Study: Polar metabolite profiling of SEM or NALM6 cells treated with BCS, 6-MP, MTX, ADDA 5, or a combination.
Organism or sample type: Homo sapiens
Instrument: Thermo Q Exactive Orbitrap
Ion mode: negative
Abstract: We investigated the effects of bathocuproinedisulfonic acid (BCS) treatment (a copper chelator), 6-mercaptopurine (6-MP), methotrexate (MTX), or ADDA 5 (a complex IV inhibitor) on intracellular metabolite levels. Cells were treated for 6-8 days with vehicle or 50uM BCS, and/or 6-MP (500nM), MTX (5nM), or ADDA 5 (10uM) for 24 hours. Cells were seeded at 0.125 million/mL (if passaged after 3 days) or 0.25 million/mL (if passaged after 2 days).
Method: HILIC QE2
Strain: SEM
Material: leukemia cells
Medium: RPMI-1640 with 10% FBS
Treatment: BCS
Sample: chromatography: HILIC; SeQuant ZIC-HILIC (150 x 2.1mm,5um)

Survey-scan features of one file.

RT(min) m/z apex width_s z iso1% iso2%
3.48 228.089 2.3e5 3 - - -
3.48 232.084 2.2e5 3 - - -
3.48 165.032 2.1e5 6 - - -
3.48 115.053 2.0e5 9 - - -
3.48 221.068 2.0e5 4 - - -
3.48 230.068 2.0e5 3 - - -
3.48 103.004 1.8e5 10 - - -
3.51 74.025 4.2e5 40 - - -
3.51 71.014 3.6e5 22 - - -
3.51 88.004 2.9e5 10 - - -
3.51 87.045 2.3e5 10 - - -
3.51 229.955 1.9e5 7 - - -
3.52 392.986 3.7e5 7 - - -
3.52 462.899 3.0e5 17 - - -
3.52 383.976 2.0e5 12 - - -
3.52 458.943 1.7e5 18 - - -
3.52 384.969 1.7e5 12 - - -
3.53 184.953 2.9e5 13 - - -
3.55 552.935 3.9e5 6 - - -
3.55 426.706 3.2e5 10 - - -
3.55 427.909 1.7e5 12 - - -
3.55 150.003 2.0e6 6 - - -
3.55 490.881 2.0e6 3 - - -
3.55 151.965 2.0e6 33 - - -
3.55 148.053 1.9e6 15 - - -
3.55 134.037 1.8e6 13 - - -
3.55 378.988 1.8e6 5 - - -
3.55 121.053 1.7e6 16 - - -
3.55 154.982 1.7e6 6 - - -
3.55 290.979 1.7e6 19 1 14 -
3.55 130.042 1.6e6 13 - - -
3.55 175.026 1.6e6 13 - - -
3.55 412.955 1.5e6 4 1 13 -
3.55 396.998 1.4e6 3 1 16 -
3.55 133.053 1.3e6 13 - - -
3.55 133.042 1.2e6 9 - - -
3.55 147.021 1.1e6 6 - - -
3.55 175.063 9.8e5 15 - - -
3.55 211.073 9.8e5 12 - - -
3.55 171.069 9.2e5 28 - - -
3.55 446.971 9.2e5 5 - - -
3.55 237.052 8.6e5 6 - - -
3.55 154.016 8.5e5 29 - - -
3.55 162.068 8.4e5 13 - - -
3.55 430.927 8.0e5 6 1 15 -
3.55 123.021 7.9e5 15 - - -
3.55 854.887 7.6e5 6 - - -
3.55 161.991 7.1e5 6 - - -
3.55 160.053 7.0e5 10 - - -
3.55 139.053 6.8e5 10 - - -
3.55 189.079 6.4e5 13 - - -
3.55 110.026 6.3e5 40 - - -
3.55 183.042 6.1e5 7 - - -
3.55 122.008 5.4e5 4 - - -
3.55 161.037 5.4e5 7 - - -
3.55 146.074 5.3e5 9 - - -
3.55 268.046 5.3e5 6 - - -
3.55 220.019 5.2e5 3 - - -
3.55 186.079 5.1e5 13 - - -
3.55 256.047 4.9e5 3 - - -
3.55 144.058 4.9e5 16 - - -
3.55 153.032 4.9e5 16 - - -
3.55 214.074 4.8e5 6 - - -
3.55 522.854 4.6e5 5 - - -
3.55 191.021 4.6e5 22 - - -
3.55 126.021 4.6e5 17 - - -
3.55 364.061 4.5e5 3 - - -
3.55 261.966 4.1e5 4 - - -
3.55 442.931 4.0e5 4 - - -
3.55 135.972 4.0e5 9 - - -
3.55 85.029 3.9e5 18 - - -
3.55 492.877 3.9e5 4 - - -
3.55 414.920 3.6e5 7 - - -
3.55 228.052 3.5e5 3 - - -
3.55 443.095 3.2e5 6 - - -
3.55 166.055 3.0e5 9 - - -
3.55 106.737 3.0e5 9 - - -
3.55 183.984 3.0e5 20 - - -
3.55 260.079 3.0e5 3 - - -
3.55 185.987 3.0e5 10 - - -
3.55 427.177 3.0e5 6 - - -
3.55 147.031 2.9e5 10 - - -
3.55 308.960 2.9e5 7 - - -
3.55 120.010 2.9e5 12 - - -
3.55 370.035 2.8e5 3 - - -
3.55 169.063 2.7e5 6 - - -
3.55 113.026 2.6e5 7 - - -
3.55 341.099 2.5e5 3 - - -
3.55 281.078 2.4e5 4 - - -
3.55 371.110 2.3e5 9 - - -
3.55 441.079 2.2e5 12 - - -
3.55 282.008 2.2e5 4 - - -
3.55 253.047 2.1e5 4 - - -
3.55 127.969 2.0e5 7 - - -
3.55 295.964 2.0e5 8 - - -
3.55 166.052 2.0e5 7 - - -
3.55 380.056 1.9e5 6 - - -
3.55 247.072 1.9e5 3 - - -
3.55 414.937 1.9e5 9 - - -
3.55 233.972 1.9e5 4 - - -
3.55 286.057 1.8e5 12 - - -
3.55 258.062 1.8e5 4 - - -
3.55 293.176 1.8e5 25 - - -
3.58 123.058 2.8e6 10 - - -
3.58 136.005 1.9e6 19 - - -
3.58 111.058 7.9e5 17 - - -
3.58 159.069 7.5e5 13 - - -
3.58 138.032 6.0e5 15 - - -
3.58 209.003 5.6e5 12 - - -
3.58 156.967 5.2e5 19 - - -
3.58 141.021 5.1e5 22 - - -
3.58 187.961 3.5e5 13 - - -
3.58 383.950 3.0e5 9 - - -
3.60 520.963 1.2e6 8 1 20 12
3.60 339.083 2.5e5 6 - - -
3.60 350.975 2.2e6 3 - - -
3.60 136.053 1.6e6 16 - - -
3.60 87.009 1.0e6 20 - - -
3.60 107.026 7.1e5 6 - - -
3.60 99.020 7.0e5 9 - - -
3.60 96.009 7.0e5 6 - - -
3.60 105.047 4.7e5 6 - - -
3.60 108.021 4.5e5 9 - - -
3.60 229.977 4.0e5 3 - - -
3.60 108.058 3.5e5 6 - - -
3.63 86.025 4.8e5 38 - - -
3.63 82.030 4.3e5 15 - - -
3.65 115.005 1.6e6 13 - - -
3.65 130.024 1.4e6 12 - - -
3.65 73.029 1.1e6 12 - - -
3.65 92.014 9.5e5 15 - - -
3.65 96.960 9.0e5 10 - - -
3.65 185.961 8.4e5 19 - - -
3.65 230.947 7.8e5 20 - - -
3.65 83.014 7.0e5 12 - - -
3.65 255.063 5.9e5 10 - - -
3.65 103.004 4.4e5 9 - - -
3.65 105.020 4.1e5 23 - - -
3.65 113.962 3.7e5 19 - - -
3.65 111.988 3.5e5 15 - - -
3.65 100.040 3.0e5 7 - - -
3.65 110.045 2.8e5 31 - - -
3.65 98.991 2.2e5 6 - - -
3.65 94.030 1.9e5 6 - - -
3.65 256.237 1.8e5 19 - - -
3.68 127.005 7.1e5 16 - - -
3.68 75.009 6.9e5 19 - - -
3.68 85.004 6.6e5 51 - - -
3.68 88.004 3.6e5 9 - - -
3.68 184.980 3.2e5 17 - - -
3.68 125.998 2.2e5 9 - - -
3.68 124.014 2.1e5 12 - - -
3.70 290.957 3.0e5 19 - - -
3.72 412.957 7.2e5 6 - - -
3.72 277.944 4.1e5 3 - - -
3.72 366.969 2.9e5 12 - - -
3.72 394.752 2.9e5 9 - - -
3.72 99.009 2.5e6 17 - - -
3.72 106.997 9.6e5 20 - - -
3.72 258.089 6.7e5 3 - - -
3.72 222.982 6.3e5 6 - - -
3.72 145.015 3.5e5 12 - - -
3.72 277.995 3.1e5 4 - - -
3.72 383.951 2.9e5 5 - - -
3.72 384.943 2.5e5 16 - - -
3.72 281.078 1.7e5 6 - - -
3.75 108.996 3.2e5 9 - - -
3.75 166.016 2.6e5 23 - - -
3.77 128.965 1.7e6 29 - - -
3.77 154.997 5.0e5 6 - - -
3.77 258.024 4.3e5 7 - - -
3.77 199.991 4.2e5 6 - - -
3.77 200.003 4.0e5 6 - - -
3.77 199.949 3.8e5 7 - - -
3.77 144.960 3.7e5 16 - - -
3.77 139.995 3.5e5 7 - - -
3.77 242.177 3.4e5 4 - - -
3.77 183.000 3.4e5 10 - - -
3.77 416.948 2.7e5 6 - - -
3.77 273.969 2.4e5 4 - - -
3.77 335.947 2.2e5 13 - - -
3.77 198.986 2.2e5 6 - - -
3.79 257.947 2.1e5 7 - - -
3.80 167.990 2.0e6 38 - - -
3.80 161.037 6.9e5 7 - - -
3.80 165.998 4.5e5 4 - - -
3.80 177.998 4.0e5 6 - - -
3.80 119.977 4.0e5 6 - - -
3.80 450.007 3.0e5 6 - - -
3.80 259.964 2.4e5 6 - - -
3.82 167.959 4.0e5 9 - - -
3.82 241.975 3.5e5 6 - - -
3.82 245.039 3.0e5 78 - - -
3.84 257.951 5.7e5 5 - - -
3.84 136.005 2.6e6 10 - - -
3.84 170.959 2.0e6 42 - - -
3.84 94.996 1.6e6 6 - - -
3.84 150.987 1.4e6 31 - - -
3.84 179.996 5.2e5 6 - - -
3.86 257.875 1.6e6 10 1 24 -
3.86 246.985 5.0e5 5 - - -
3.86 261.224 3.2e5 4 - - -
3.87 823.916 1.9e6 9 - - -
3.87 192.031 1.4e6 16 - - -
3.87 261.974 9.6e5 5 - - -
3.87 394.762 9.0e5 6 - - -
3.87 258.998 7.5e5 7 - - -
3.87 520.963 6.1e5 4 - - -
3.87 197.007 4.2e5 7 - - -
3.87 293.952 3.5e5 9 - - -
3.89 291.956 2.5e6 14 - - -
3.89 382.947 2.2e6 17 - - -
3.89 395.174 1.8e6 6 - - -
3.89 398.966 1.3e6 8 - - -
3.89 255.233 9.6e5 20 - - -
3.89 283.264 7.9e5 14 - - -
3.89 307.128 7.3e5 10 - - -
3.89 306.846 5.7e5 9 - - -
3.89 243.990 5.7e5 10 - - -
3.89 277.943 2.3e6 4 - - -
3.89 379.007 2.1e6 4 - - -
3.89 132.058 1.9e6 6 - - -
3.89 123.016 1.7e6 6 - - -
3.89 114.969 1.6e6 42 - - -
3.89 274.000 1.6e6 6 - - -
3.89 335.016 1.4e6 8 - - -
3.89 364.992 1.4e6 16 - - -
3.89 168.014 1.1e6 13 - - -
3.89 108.005 1.1e6 13 - - -
3.89 226.018 1.1e6 7 - - -
3.89 261.965 1.0e6 5 - - -
3.89 322.980 1.0e6 7 - - -
3.89 367.006 9.6e5 8 - - -
3.89 412.957 8.6e5 8 - - -
3.89 168.967 7.5e5 17 - - -
3.89 155.964 7.1e5 19 - - -
3.89 490.881 6.4e5 6 - - -
3.89 152.036 6.3e5 6 - - -
3.89 231.955 5.8e5 12 - - -
3.89 416.947 5.7e5 7 - - -
3.89 153.947 4.4e5 6 - - -
3.92 123.010 2.9e6 45 - - -
3.92 106.997 2.8e6 9 - - -
3.92 200.957 8.8e5 14 - - -
3.92 255.063 6.1e5 9 - - -
3.92 384.943 5.6e5 6 - - -
3.94 261.958 1.2e6 22 - - -
3.94 394.923 7.8e5 10 - - -
3.94 302.966 5.4e5 24 - - -
3.94 155.977 1.2e6 10 - - -
3.94 291.949 5.6e5 16 - - -
3.97 189.980 8.6e5 6 - - -
3.97 139.030 6.7e5 13 - - -
3.99 138.969 2.5e6 27 - - -
3.99 202.988 1.8e6 17 - - -
3.99 257.955 1.1e6 12 - - -
3.99 257.934 9.1e5 7 - - -
3.99 176.985 8.6e5 10 - - -
3.99 147.016 7.6e5 10 - - -
3.99 258.030 7.0e5 8 - - -
4.01 492.932 2.6e6 13 - - -
4.01 641.945 2.4e6 6 - - -
4.01 625.950 1.7e6 7 - - -
4.01 206.991 1.5e6 20 - - -
4.01 184.023 1.4e6 17 - - -
4.01 173.008 9.8e5 9 - - -
4.01 168.046 9.6e5 9 - - -
4.01 176.018 8.1e5 9 - - -
4.01 138.943 6.9e5 12 - - -
4.04 107.037 1.7e6 6 - - -
4.04 395.179 1.3e6 5 - - -
4.04 200.974 9.2e5 6 - - -
4.04 126.987 8.4e5 17 - - -
4.04 246.969 5.2e5 7 - - -
4.04 302.014 5.0e5 10 - - -
4.04 229.895 4.6e5 7 - - -
4.06 406.017 9.1e5 4 - - -
4.06 489.018 5.9e5 10 - - -
4.09 398.955 2.0e6 5 - - -
4.09 154.996 1.3e6 10 - - -
4.09 257.951 1.1e6 13 - - -
4.09 258.026 9.4e5 13 - - -
4.09 230.003 7.0e5 8 - - -
4.11 321.984 3.0e6 4 - - -
4.11 87.884 2.7e6 4 - - -
4.11 243.990 1.6e6 4 - - -
4.11 275.013 8.6e5 10 - - -
4.11 178.988 8.0e5 6 - - -
4.11 109.989 6.1e5 12 - - -
4.13 259.971 2.9e6 11 - - -
4.13 214.996 2.1e6 20 - - -
4.13 232.986 2.0e6 5 - - -
4.13 215.988 1.6e6 19 - - -
4.13 139.024 1.4e6 13 - - -
4.13 219.983 1.0e6 6 - - -
4.13 305.978 8.6e5 13 - - -
4.13 242.005 7.7e5 17 - - -
4.15 273.969 4.3e5 9 - - -
4.16 450.007 1.7e6 6 - - -
4.16 122.026 8.4e5 7 - - -
4.18 241.974 1.5e6 13 - - -
4.18 233.977 1.4e6 3 - - -
4.18 261.989 1.0e6 5 - - -
4.18 263.972 8.1e5 4 - - -
4.23 492.932 2.9e6 4 - - -
4.23 259.966 2.3e6 4 - - -
4.23 274.000 2.2e6 7 - - -
4.23 394.759 2.1e6 6 - - -
4.23 335.016 1.8e6 4 - - -
4.23 410.960 1.7e6 10 - - -
4.23 275.013 4.3e5 4 - - -
4.23 258.088 2.2e6 5 - - -
4.25 168.046 2.6e6 6 - - -
4.25 205.975 2.5e6 6 - - -
4.25 232.986 2.4e6 5 - - -
4.25 200.014 2.3e6 12 - - -
4.25 262.988 2.3e6 5 - - -
4.25 395.177 2.3e6 3 - - -
4.25 307.000 2.3e6 6 - - -
4.25 198.003 2.1e6 4 - - -
4.25 475.002 1.8e6 6 - - -
4.25 261.990 1.5e6 5 - - -
4.25 429.936 1.3e6 13 - - -
4.25 306.843 1.1e6 7 - - -
4.25 339.961 1.1e6 10 - - -
4.25 227.011 9.5e5 4 - - -
4.25 151.995 8.8e5 19 - - -
4.28 234.970 2.3e6 5 - - -
4.28 228.997 2.3e6 3 - - -
4.30 94.981 1.0e6 9 - - -
4.33 92.014 1.6e6 7 - - -
4.33 310.987 7.0e5 6 - - -
4.35 261.217 2.3e6 6 - - -
4.35 263.971 6.7e5 7 - - -
4.35 309.993 3.8e5 7 - - -
4.35 258.188 2.6e5 9 - - -
4.35 306.970 3.0e6 4 - - -
4.35 257.955 2.0e6 3 - - -
4.35 234.985 1.9e6 4 - - -
4.35 258.023 1.5e6 6 - - -
4.35 229.999 1.4e6 12 - - -
4.35 306.844 1.2e6 9 - - -
4.35 261.958 1.0e6 6 - - -
4.35 230.082 4.4e5 4 - - -
4.37 289.954 2.4e6 6 - - -
4.37 257.937 1.1e6 4 - - -
4.37 394.758 3.0e6 6 - - -
4.37 243.990 2.2e6 3 - - -
4.37 395.007 1.7e6 5 - - -
4.37 244.007 1.1e6 4 - - -
4.37 229.895 9.4e5 6 - - -
4.37 286.971 7.4e5 6 - - -
4.45 82.996 2.4e6 22 - - -
4.45 176.985 1.7e6 9 - - -
4.45 185.987 1.6e6 9 - - -
4.45 151.995 1.4e6 7 - - -
4.45 380.985 1.3e6 6 - - -
4.45 261.958 8.3e5 7 - - -
4.47 109.042 2.2e6 7 - - -
4.47 138.993 2.2e6 12 - - -
4.47 156.960 2.0e6 19 - - -
4.47 135.058 1.5e6 4 - - -
4.47 139.030 1.4e6 16 - - -
4.47 279.939 1.0e6 4 - - -
4.47 94.980 8.3e5 7 - - -
4.47 232.946 8.0e5 6 - - -
4.47 367.006 7.0e5 6 - - -
4.49 364.991 3.1e6 4 - - -
4.50 257.955 2.9e6 5 - - -
4.50 200.975 2.2e6 7 - - -
4.50 352.981 1.8e6 5 - - -
4.50 259.963 1.4e6 14 - - -
4.50 233.977 1.2e6 6 - - -
4.50 395.022 1.1e6 7 - - -
4.50 319.970 1.1e6 6 - - -
4.52 153.990 2.6e6 17 - - -
4.52 382.947 1.5e6 9 - - -
4.54 234.985 2.5e6 5 - - -
4.54 154.997 2.2e6 22 - - -
4.54 257.951 2.1e6 6 - - -
4.54 247.977 1.9e6 30 - - -
4.54 307.127 1.6e6 14 - - -
4.54 230.996 1.5e6 7 - - -
4.54 178.988 1.4e6 6 - - -
4.54 642.948 1.4e6 13 - - -
4.54 275.013 1.4e6 10 - - -
4.54 291.956 1.4e6 7 - - -
4.54 242.005 1.3e6 13 - - -
4.54 227.011 1.2e6 6 - - -
4.54 230.975 1.1e6 6 - - -
4.57 321.985 2.5e6 4 - - -
4.57 277.996 2.1e6 14 - - -
4.57 147.016 1.9e6 10 - - -
4.57 395.015 1.5e6 4 - - -
4.57 429.935 1.5e6 10 - - -
4.57 246.969 1.3e6 12 - - -
4.57 305.978 1.3e6 25 - - -
4.57 259.871 1.0e6 17 - - -
4.57 259.093 9.8e5 13 - - -
4.59 394.923 1.8e6 6 - - -
